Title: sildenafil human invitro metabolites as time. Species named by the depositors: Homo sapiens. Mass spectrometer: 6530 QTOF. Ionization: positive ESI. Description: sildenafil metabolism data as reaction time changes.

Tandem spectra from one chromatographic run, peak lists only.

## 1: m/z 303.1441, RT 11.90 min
100.980:11 101.983:56 102.032:10 108.956:48 109.063:56 116.003:18 128.987:20 142.903:34 161.060:100 171.928:22 180.908:12 181.064:61 183.042:35 184.895:15 196.864:11 202.012:25 216.033:25 254.093:37

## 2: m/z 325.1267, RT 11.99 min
109.971:6 112.107:13 120.908:10 132.901:13 142.947:15 150.901:6 175.885:11 178.909:8 193.888:12 202.909:43 214.867:5 220.918:39 227.872:9 244.893:17 264.878:5 265.126:19 285.330:100 285.729:5

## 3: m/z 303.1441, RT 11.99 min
100.043:100 100.090:7 100.962:43 101.009:8 119.048:7 124.953:14 128.873:11 134.894:10 136.931:54 152.900:18 153.071:39 154.896:29 157.033:19 165.908:38 174.133:20 181.064:22 182.936:16 212.126:17

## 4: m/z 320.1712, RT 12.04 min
100.047:100 100.105:7 105.040:15 112.897:18 124.042:12 125.024:13 125.062:33 130.970:15 136.924:41 143.865:8 144.915:8 149.103:7 158.910:16 164.002:13 171.066:24 193.864:12 202.905:41 219.879:14

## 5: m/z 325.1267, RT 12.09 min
110.900:26 122.977:5 129.017:5 152.900:18 158.911:4 163.837:16 178.097:7 192.879:22 194.104:8 194.143:5 197.829:8 200.916:6 202.901:100 203.064:5 206.822:46 208.934:6 220.919:37 313.027:7

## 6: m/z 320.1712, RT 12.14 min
100.050:100 100.914:8 101.095:7 101.917:9 125.066:59 130.873:9 141.957:11 142.947:20 145.103:13 157.896:20 173.874:16 182.912:13 190.774:14 202.908:48 220.917:65 221.100:10 230.875:8 263.019:7

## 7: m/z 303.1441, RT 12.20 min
100.964:100 100.998:23 114.880:24 118.918:34 125.980:52 134.892:38 134.927:19 141.083:22 143.013:26 176.857:45 178.120:46 181.059:26 183.038:29 183.918:41 199.023:28 205.125:25 240.855:34 280.858:43

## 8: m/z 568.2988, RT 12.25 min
102.046:34 102.092:24 267.186:25 279.211:18 286.994:18 312.805:100 322.752:22 344.818:45 345.766:58 352.277:24 371.782:60 388.793:30 389.844:21 390.197:81 436.025:28 464.718:43 486.525:19 494.341:36

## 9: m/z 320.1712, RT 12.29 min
100.050:100 100.134:9 109.029:7 113.964:23 146.935:39 153.914:13 170.982:63 171.079:4 177.204:6 184.891:13 201.921:35 202.021:4 202.912:39 215.856:45 229.071:4 231.855:6 244.886:5 262.103:4

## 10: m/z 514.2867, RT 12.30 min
100.048:100 110.068:44 193.062:9 199.968:10 214.912:28 223.135:21 249.087:21 294.328:8 317.052:23 335.048:8 340.942:11 365.980:7 370.073:7 372.789:42 399.324:8 405.721:6 458.662:7 465.550:7

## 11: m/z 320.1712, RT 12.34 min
100.050:57 113.071:21 125.059:60 128.944:14 143.018:9 152.903:42 156.892:7 159.116:15 160.963:16 186.917:53 186.968:7 202.905:100 220.916:32 224.908:14 243.874:6 252.186:14 254.824:10 260.916:7

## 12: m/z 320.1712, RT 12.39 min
100.046:100 101.109:6 106.968:8 119.009:36 125.064:13 137.980:10 143.053:9 149.065:29 153.909:25 171.055:12 182.903:7 184.899:13 188.154:8 200.924:12 200.959:9 202.815:9 202.910:35 214.045:8

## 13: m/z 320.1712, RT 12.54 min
100.048:100 100.108:4 100.927:5 101.060:12 102.961:4 103.046:3 114.137:40 134.893:3 137.868:3 142.081:7 177.074:4 180.900:5 184.913:5 188.906:12 202.901:6 217.094:17 242.920:3 256.831:14

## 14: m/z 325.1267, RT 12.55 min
124.163:8 124.918:24 130.960:33 152.904:100 160.900:40 162.896:9 167.939:8 176.881:23 178.930:7 180.896:63 202.908:56 214.855:6 215.041:15 220.875:23 220.917:16 241.102:27 244.863:20 261.804:7

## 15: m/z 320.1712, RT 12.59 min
100.047:100 108.084:15 116.996:38 118.925:11 124.014:8 125.056:6 132.902:4 136.936:7 140.912:11 144.992:16 156.885:5 158.915:7 160.959:7 180.914:15 198.957:5 200.883:6 222.867:17 302.028:4

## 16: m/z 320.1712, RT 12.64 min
100.049:100 109.060:55 112.896:25 112.973:30 118.920:37 125.059:32 125.120:8 143.034:9 146.041:18 152.907:42 161.026:34 163.041:27 188.909:7 202.914:22 214.854:32 220.920:21 223.824:39 223.856:35

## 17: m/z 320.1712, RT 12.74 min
100.008:11 100.049:41 100.081:10 100.894:7 101.045:11 106.082:43 113.059:32 118.910:10 122.947:30 128.940:17 132.893:12 140.958:14 159.898:29 174.870:8 186.883:16 202.909:100 215.067:8 318.111:6

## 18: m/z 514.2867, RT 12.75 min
100.048:100 100.094:8 117.057:85 120.078:37 173.097:7 208.236:8 214.023:16 235.816:14 266.867:21 290.056:7 309.747:7 325.120:7 326.299:9 327.734:13 329.185:10 339.858:17 360.836:12 369.813:13

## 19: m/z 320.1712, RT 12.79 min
100.047:56 112.966:25 115.082:11 118.918:32 140.932:26 140.973:11 142.943:7 145.011:13 145.030:15 149.975:15 166.888:38 184.893:42 202.905:38 220.919:100 223.884:8 231.859:11 240.854:8 258.732:14

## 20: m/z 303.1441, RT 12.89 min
100.932:53 104.057:29 106.011:22 109.056:25 114.976:20 119.966:66 133.100:21 136.932:36 152.002:45 154.933:100 157.019:27 157.871:59 163.014:25 183.045:39 184.867:44 198.893:32 217.051:24 226.908:38

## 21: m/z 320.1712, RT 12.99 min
100.045:100 100.097:8 101.048:9 102.937:14 103.957:4 108.080:9 109.026:11 128.930:10 132.043:3 132.921:10 150.878:6 165.090:14 177.059:4 192.941:3 202.906:59 238.055:4 265.709:3 298.709:3

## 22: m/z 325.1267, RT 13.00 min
108.125:18 141.069:14 160.041:29 172.935:47 176.892:19 186.054:11 192.881:12 196.169:12 202.913:67 203.855:24 203.896:12 204.028:13 220.923:100 227.868:43 242.906:8 248.079:21 261.041:8 282.306:15

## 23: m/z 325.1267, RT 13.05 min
111.050:22 111.864:7 124.889:7 128.875:17 136.919:30 162.895:7 164.870:19 187.869:18 202.911:100 203.016:7 204.841:8 214.857:17 216.217:6 248.988:17 264.887:8 268.135:14 284.304:5 303.078:5

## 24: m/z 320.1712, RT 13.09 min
100.049:100 101.057:24 102.028:23 103.963:11 122.931:19 126.061:44 136.926:75 158.863:20 171.060:19 172.865:14 181.012:10 184.898:32 201.933:11 202.899:73 220.909:25 242.866:26 256.818:32 263.128:14

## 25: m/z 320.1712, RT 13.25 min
100.048:100 101.039:15 111.869:14 113.907:7 122.949:11 125.059:4 125.083:4 165.926:25 172.864:4 184.900:7 188.914:11 199.895:5 202.904:9 204.131:4 212.838:11 214.867:3 240.817:6 286.275:4

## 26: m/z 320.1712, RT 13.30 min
100.048:100 100.991:37 108.965:9 113.061:8 122.056:23 130.878:20 140.068:16 140.909:14 159.894:16 188.900:28 200.918:10 202.917:27 204.869:9 215.854:8 220.921:27 244.878:26 245.102:7 284.848:13

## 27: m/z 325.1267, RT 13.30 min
103.001:15 146.990:71 178.877:15 187.876:11 189.865:49 202.905:93 203.027:16 203.250:22 220.927:100 224.123:11 233.056:69 242.847:17 246.873:18 253.214:23 262.217:10 264.895:53 269.984:14 273.051:12

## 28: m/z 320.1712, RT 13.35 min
100.045:100 101.063:23 101.969:13 125.054:25 127.044:21 128.956:8 131.080:11 154.090:46 158.899:9 172.925:40 181.971:10 193.112:11 218.928:9 220.911:17 238.866:78 239.053:8 244.876:11 295.249:7

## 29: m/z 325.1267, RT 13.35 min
104.055:15 110.051:23 113.027:14 158.963:10 178.127:5 178.906:12 184.915:13 189.864:13 201.088:6 202.907:100 214.856:9 220.915:35 232.894:22 246.873:16 282.100:4 291.824:44 292.034:6 314.797:4

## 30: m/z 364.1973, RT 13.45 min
118.087:89 118.969:35 121.023:53 123.080:15 129.105:13 142.908:25 144.930:19 201.870:18 214.860:29 215.854:18 232.886:30 240.850:53 242.881:100 258.857:14 260.845:19 283.045:15 286.229:15 304.877:53

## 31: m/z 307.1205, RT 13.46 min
102.059:20 103.055:25 122.950:14 133.063:16 134.070:15 135.010:14 144.911:20 152.953:16 160.055:25 161.071:13 162.022:11 162.057:50 202.910:100 202.979:8 204.900:20 217.049:43 219.051:14 250.886:14

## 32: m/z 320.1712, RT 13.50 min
100.050:100 101.052:35 122.939:8 133.068:10 140.959:13 143.828:3 144.908:3 151.087:6 158.924:5 164.875:6 198.929:13 202.903:16 214.845:11 214.871:7 219.920:6 224.873:10 279.158:3 285.894:3

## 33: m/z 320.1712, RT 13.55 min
100.047:100 101.051:29 120.935:22 122.955:11 124.964:20 125.055:18 147.901:14 154.073:14 171.066:9 184.921:9 186.910:17 200.926:16 202.906:65 215.875:9 216.878:18 220.928:6 232.878:7 262.872:12

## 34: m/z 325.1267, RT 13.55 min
107.089:11 133.901:24 136.881:7 142.138:5 169.875:4 180.076:26 184.892:19 191.119:21 196.900:5 202.910:100 220.066:23 220.913:16 226.780:4 232.867:9 246.870:59 276.842:36 289.199:4

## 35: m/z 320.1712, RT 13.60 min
100.047:100 105.928:8 111.959:12 114.981:15 120.962:12 122.950:26 125.067:12 125.107:5 126.955:5 159.895:5 184.896:7 187.845:4 202.906:26 205.054:4 206.913:4 218.855:18 220.917:17 256.828:9

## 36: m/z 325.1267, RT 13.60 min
126.033:17 144.052:14 146.158:7 146.940:51 178.074:7 196.922:22 202.913:100 203.205:8 219.227:6 222.906:7 232.873:58 244.071:19 262.883:8 275.764:23 279.106:7 279.304:8 282.317:10 299.084:11

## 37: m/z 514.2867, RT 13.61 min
100.042:43 114.891:15 129.099:14 133.085:100 142.008:7 207.055:30 211.012:18 284.093:9 304.094:26 329.105:6 336.848:21 360.208:11 382.808:18 406.221:7 420.792:7 441.160:21 457.168:8 490.200:9

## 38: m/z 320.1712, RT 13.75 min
100.048:100 100.991:11 101.052:43 103.056:6 113.058:5 116.975:43 128.938:10 132.890:9 132.914:6 133.925:10 134.892:22 172.942:12 201.760:5 202.911:41 203.020:5 224.891:16 262.158:5 278.095:25

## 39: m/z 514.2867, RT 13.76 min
100.046:100 100.104:9 109.065:20 112.967:79 113.095:7 158.133:6 161.869:23 220.830:10 239.161:13 240.857:24 240.946:6 255.076:14 256.873:42 262.138:5 276.316:7 292.802:22 311.902:6 484.514:6

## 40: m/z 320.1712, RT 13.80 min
100.046:100 100.077:20 100.098:16 100.936:13 100.991:28 101.050:22 106.091:24 109.088:14 183.861:7 183.906:31 214.872:17 215.861:18 215.928:5 235.896:6 251.739:5 298.779:6 304.334:6 317.664:6

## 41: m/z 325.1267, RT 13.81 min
101.021:47 129.056:50 134.035:24 136.877:32 150.913:29 160.913:44 163.002:27 183.063:37 187.055:21 193.854:23 196.859:52 202.905:23 209.063:29 220.920:100 223.072:32 232.048:46 232.897:49 291.115:28

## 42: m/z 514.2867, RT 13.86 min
100.046:100 100.117:5 121.037:7 129.102:10 152.888:5 171.086:6 182.024:19 182.058:7 220.836:6 254.876:5 262.082:6 266.835:7 312.867:5 330.159:9 363.856:5 377.743:18 501.236:5 505.103:7

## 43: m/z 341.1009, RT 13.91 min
112.116:25 121.066:31 126.916:12 136.980:43 145.096:48 156.875:15 163.084:9 168.970:23 174.878:100 194.870:18 202.910:63 204.905:29 205.913:13 220.916:13 222.049:14 266.900:30 293.844:7 303.218:7

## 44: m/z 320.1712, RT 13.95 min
100.046:100 100.112:7 101.949:56 108.939:7 129.868:29 140.952:15 156.030:41 158.938:33 159.900:16 186.913:10 197.096:37 202.911:56 204.112:6 215.877:12 220.930:6 242.891:11 256.237:6 262.890:19

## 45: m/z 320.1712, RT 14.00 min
100.046:100 102.019:9 103.956:12 125.056:8 129.054:6 136.949:4 141.893:10 150.834:5 156.889:10 159.924:5 171.075:9 200.911:17 200.950:4 202.915:33 204.937:18 220.925:11 231.857:25 286.792:42

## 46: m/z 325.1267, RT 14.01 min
126.029:39 129.051:34 163.004:28 180.924:42 183.053:18 187.112:33 189.018:50 194.894:29 222.074:46 223.079:38 226.888:18 229.078:25 248.078:41 249.081:100 260.046:23 273.077:74 289.044:33 291.113:30

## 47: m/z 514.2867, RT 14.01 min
100.049:61 100.094:9 102.055:100 102.128:8 119.061:55 161.839:10 170.914:9 172.039:13 205.082:16 247.171:9 275.814:57 284.058:30 290.891:16 307.910:23 307.981:18 309.794:21 379.763:25 416.437:9

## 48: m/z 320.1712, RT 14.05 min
100.046:100 100.917:9 105.064:12 105.095:4 121.956:13 122.947:9 127.836:4 129.017:17 134.028:13 168.901:6 184.910:8 186.049:4 198.889:25 200.890:7 202.910:51 213.941:8 240.859:9 256.825:4

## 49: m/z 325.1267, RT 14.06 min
121.046:22 135.119:37 202.906:45 209.049:21 214.858:18 216.946:33 217.017:30 221.218:19 229.074:25 230.089:20 244.871:29 249.081:100 250.089:28 257.031:21 270.100:40 289.898:19 290.107:19 291.115:24

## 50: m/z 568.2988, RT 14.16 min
125.058:100 125.088:29 128.083:61 183.153:27 215.136:22 226.081:10 331.068:9 331.255:9 333.402:6 341.772:38 369.801:12 376.708:7 388.857:15 447.467:6 465.525:6 474.698:11 517.672:6 527.775:12

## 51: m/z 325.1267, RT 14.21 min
105.068:42 119.081:40 122.946:49 123.049:36 128.063:47 138.922:36 144.939:24 163.990:22 171.865:22 172.862:38 202.907:100 220.916:19 223.090:46 249.080:31 257.036:21 258.046:30 270.092:37 299.068:24

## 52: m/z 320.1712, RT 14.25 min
100.047:32 101.050:18 102.945:25 112.968:29 125.057:8 128.941:14 132.917:12 140.915:18 144.910:18 148.837:59 148.874:10 157.926:10 196.872:46 201.004:23 202.911:100 209.868:12 228.015:18 232.069:48

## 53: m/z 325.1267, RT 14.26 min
110.879:38 122.950:36 130.954:24 136.891:20 148.900:21 152.906:31 161.029:32 176.870:40 190.834:34 196.912:37 204.919:24 208.054:40 222.065:45 223.066:20 249.094:100 257.034:57 284.048:27 291.111:40

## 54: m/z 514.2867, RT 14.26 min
100.043:14 102.075:23 109.062:62 117.053:98 123.081:39 129.090:90 129.127:11 129.155:11 140.906:11 151.078:52 173.987:100 228.798:28 249.255:13 270.879:43 311.838:26 326.813:12 373.113:12 502.090:11

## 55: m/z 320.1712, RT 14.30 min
100.047:100 110.931:12 125.057:26 140.906:16 144.938:14 148.822:19 153.899:16 160.965:27 177.013:36 177.057:11 196.953:12 196.985:9 198.898:8 200.921:14 202.907:86 220.912:45 227.978:9 252.243:8

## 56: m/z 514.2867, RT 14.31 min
100.043:100 115.087:30 133.085:27 135.040:34 145.059:29 154.140:8 155.019:10 218.114:19 220.996:31 228.899:35 270.869:8 330.031:14 333.227:9 350.325:12 352.996:8 398.794:45 439.826:8 497.204:12

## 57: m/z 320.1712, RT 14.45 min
100.047:100 101.948:19 103.873:5 116.919:32 125.057:15 130.885:16 131.038:6 154.006:7 154.077:15 159.886:7 184.071:22 186.907:9 197.155:7 198.936:8 201.909:13 214.852:20 220.926:30 244.856:16

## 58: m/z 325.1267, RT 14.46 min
102.946:38 111.077:33 116.015:9 123.890:10 124.046:18 140.910:7 157.909:8 162.929:17 167.104:29 184.894:17 202.908:100 203.095:6 203.821:14 208.047:28 209.067:46 214.868:48 217.076:7 262.147:6

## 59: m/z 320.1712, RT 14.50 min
100.048:100 101.058:6 107.985:19 113.061:9 123.071:5 125.060:6 128.942:17 140.956:10 148.075:18 155.078:19 184.894:11 200.914:12 202.901:20 204.037:13 220.913:9 252.167:16 278.867:6 311.781:7

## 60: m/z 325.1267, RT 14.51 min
100.085:12 136.076:20 139.069:31 144.944:26 169.940:11 184.901:50 200.919:15 202.902:15 204.125:15 204.905:44 209.044:15 220.916:100 225.162:35 228.992:44 230.102:12 242.101:12 244.872:22 267.148:9

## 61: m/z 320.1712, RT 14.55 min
100.049:100 101.062:12 101.099:7 102.940:21 105.890:3 113.065:12 118.924:6 138.922:7 144.938:12 176.800:3 202.904:58 229.027:3 230.887:13 240.860:13 256.818:12 265.989:3 269.220:4 283.272:3

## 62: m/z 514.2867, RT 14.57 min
100.047:100 117.056:48 128.939:4 180.899:30 200.125:21 207.179:5 217.070:13 222.149:7 232.825:10 238.859:15 252.133:6 290.034:6 375.888:5 415.209:12 423.272:6 450.834:7 457.175:9 495.567:5

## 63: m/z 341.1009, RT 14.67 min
107.004:9 139.889:7 140.952:14 156.969:10 164.032:6 170.041:9 170.922:24 170.959:7 177.890:10 198.899:7 198.927:6 202.902:47 220.922:9 223.008:100 223.190:6 233.904:6 268.161:14 273.830:26

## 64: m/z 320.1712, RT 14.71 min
100.048:100 100.123:4 101.049:11 105.886:9 127.843:4 128.955:20 138.833:6 140.914:14 140.937:10 151.952:27 183.193:10 186.918:5 202.910:29 209.867:5 234.064:8 256.231:5 262.887:27 306.847:5

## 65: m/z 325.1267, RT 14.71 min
109.983:35 110.022:7 127.974:32 132.899:21 136.872:10 156.882:12 158.087:22 164.868:9 166.073:27 175.108:17 184.900:100 186.916:13 194.871:24 202.895:22 204.863:14 204.906:18 209.096:18 239.067:21

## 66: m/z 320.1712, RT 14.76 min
100.048:100 118.057:4 136.924:7 146.027:6 146.097:26 150.959:21 154.090:6 159.085:7 188.920:8 195.126:12 198.934:11 200.912:8 216.923:24 220.917:26 243.198:5 246.888:9 279.291:11 305.157:6

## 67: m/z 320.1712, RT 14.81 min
100.008:4 100.047:100 100.129:3 101.044:7 136.928:7 140.957:20 146.006:3 148.106:36 152.899:4 160.965:8 174.930:4 183.924:8 196.085:16 202.908:17 215.048:3 223.064:10 249.106:4 311.811:4

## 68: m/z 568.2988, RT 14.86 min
100.044:11 100.128:9 125.060:100 141.077:7 170.931:9 183.096:12 186.983:6 200.062:10 204.779:8 220.269:5 251.169:7 259.273:7 263.135:12 384.755:10 416.800:6 443.124:6 476.283:20 504.460:7

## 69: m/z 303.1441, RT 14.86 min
102.945:26 103.988:29 114.981:39 125.057:38 125.942:33 128.000:20 130.884:23 133.070:26 144.023:25 145.028:100 154.016:19 155.909:56 157.947:48 178.890:34 201.086:19 202.028:21 217.045:24 229.048:45

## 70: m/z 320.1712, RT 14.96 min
100.047:100 100.094:8 101.060:14 105.069:43 119.162:4 121.958:4 123.012:16 142.946:20 148.837:15 158.959:4 170.991:6 174.881:5 184.897:6 202.117:6 202.904:46 220.909:18 238.076:5 291.755:4

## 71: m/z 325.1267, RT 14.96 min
136.919:100 140.918:21 152.912:12 154.093:27 160.965:19 164.939:10 172.045:9 196.896:37 202.903:43 202.942:10 204.824:33 204.927:80 214.847:44 220.973:8 222.922:41 232.865:53 280.178:9 314.201:7

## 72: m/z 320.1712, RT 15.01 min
100.047:100 103.060:5 103.954:29 118.917:16 125.062:33 132.896:7 147.085:8 170.871:13 183.150:5 184.037:7 184.894:30 187.116:7 189.955:7 194.806:8 199.929:6 205.092:16 224.855:23 244.890:28

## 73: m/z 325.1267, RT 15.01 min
105.032:39 121.882:17 125.910:13 135.048:15 135.880:8 135.914:5 144.917:7 158.936:16 175.914:34 176.930:6 184.918:8 192.876:7 193.809:5 194.895:13 202.906:100 214.847:29 214.889:9 220.921:38

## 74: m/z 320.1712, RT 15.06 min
100.051:100 100.112:11 101.050:44 101.872:11 126.056:16 144.920:16 159.895:16 174.930:8 179.157:21 180.890:54 180.953:11 181.891:14 182.193:9 185.983:24 188.926:9 198.855:23 202.907:47 220.916:25
